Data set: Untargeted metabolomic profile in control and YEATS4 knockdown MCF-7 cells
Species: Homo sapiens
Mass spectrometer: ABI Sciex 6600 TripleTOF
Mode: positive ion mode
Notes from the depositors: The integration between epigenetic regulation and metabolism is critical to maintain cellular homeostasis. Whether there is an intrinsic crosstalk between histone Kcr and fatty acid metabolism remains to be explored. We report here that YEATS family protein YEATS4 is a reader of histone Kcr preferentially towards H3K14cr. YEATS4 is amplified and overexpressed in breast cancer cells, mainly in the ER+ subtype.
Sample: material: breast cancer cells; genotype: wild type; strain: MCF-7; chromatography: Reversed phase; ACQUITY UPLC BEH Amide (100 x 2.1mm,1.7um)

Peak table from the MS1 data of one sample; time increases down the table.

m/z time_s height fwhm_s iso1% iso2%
699.397 395 1.6e3 4 - -
451.077 395 1.6e3 4 - -
373.223 396 7.4e3 4 - -
363.165 396 4.9e3 3 - -
387.169 396 4.6e3 3 - -
488.261 396 3.1e3 4 48 -
355.106 396 3.0e3 7 - -
409.150 396 2.1e3 3 - -
419.203 396 8.0e3 4 22 -
388.209 396 4.3e3 3 - -
733.322 396 3.7e3 5 37 -
473.777 396 3.2e3 11 - -
71.953 396 1.7e3 28 - -
276.177 397 1.5e4 4 12 -
332.088 397 1.2e4 10 - -
982.442 397 6.0e3 4 42 -
286.151 397 3.9e3 4 - -
361.071 397 3.0e3 9 - -
909.480 397 2.4e3 6 55 -
669.346 397 2.3e3 4 46 -
455.242 397 2.0e3 4 64 -
673.390 397 1.9e3 6 49 -
560.102 398 9.0e3 4 19 -
210.095 398 5.8e3 4 14 -
249.104 398 4.2e3 4 - -
317.206 398 3.0e3 6 - -
507.286 398 2.9e3 4 - -
399.160 398 2.5e3 7 24 -
433.211 398 2.1e3 4 - -
537.164 398 1.8e3 7 - -
404.718 398 1.6e3 4 - -
262.161 399 1.6e4 5 12 -
302.146 399 6.0e3 5 18 -
808.430 399 5.6e3 4 51 18
602.255 399 5.2e3 3 - -
275.146 399 4.8e3 3 - -
225.215 399 4.3e3 21 - -
486.249 399 4.2e3 4 - -
867.490 399 2.4e3 6 - -
503.278 399 1.8e3 3 - -
530.802 399 7.3e3 4 54 -
248.170 399 3.3e3 4 - -
1060.599 399 2.9e3 4 61 -
867.322 399 2.2e3 6 56 -
1008.551 399 2.0e3 4 - -
743.709 399 1.7e3 4 - -
867.659 399 1.6e3 7 - -
361.185 400 1.6e4 3 - -
205.092 400 1.2e4 12 - -
244.174 400 4.5e3 4 - -
470.280 400 2.7e3 4 - -
300.167 400 2.6e3 4 - -
1008.213 400 2.4e3 4 - -
169.139 400 2.3e3 18 - -
514.283 400 2.3e3 3 35 -
688.141 400 2.0e3 3 29 -
333.581 400 1.9e3 6 - -
298.107 400 1.7e3 10 - -
325.069 400 1.7e3 6 - -
743.849 400 1.6e3 4 - -
403.247 400 1.5e3 4 - -
1009.426 400 1.5e3 3 - -
345.098 401 8.7e3 9 - -
375.130 401 7.3e3 4 - -
487.305 401 3.7e3 3 - -
575.241 401 2.7e3 3 - -
432.237 401 1.9e3 4 - -
458.290 402 5.2e3 4 24 -
387.166 402 4.1e3 4 - -
328.123 402 3.4e3 3 - -
374.230 402 3.2e3 5 - -
475.277 402 2.7e3 3 - -
782.361 402 1.8e3 3 - -
398.183 402 1.5e3 11 - -
177.038 402 1.6e4 14 - -
396.155 402 7.5e3 4 - -
1053.482 402 6.6e3 3 49 -
132.070 402 6.2e3 5 - -
250.996 402 4.4e3 27 - -
671.352 402 3.8e3 4 35 -
740.386 402 3.2e3 4 39 -
246.117 402 3.1e3 2 - -
578.326 402 2.7e3 4 - -
772.476 402 2.1e3 3 - -
760.381 402 2.0e3 4 - -
289.171 402 2.0e3 3 - -
718.336 402 1.8e3 3 - -
344.081 403 1.6e4 4 - -
338.078 403 7.4e3 3 - -
112.054 403 5.5e3 4 - -
304.070 403 4.4e3 4 - -
113.003 403 3.5e3 5 - -
495.120 403 3.2e3 3 - -
292.114 403 3.1e3 7 - -
403.209 403 3.0e3 3 - -
550.150 403 2.5e3 4 - -
311.101 403 2.2e3 14 20 -
323.115 403 2.2e3 20 - -
172.972 403 1.8e3 4 - -
441.188 403 1.6e3 25 - -
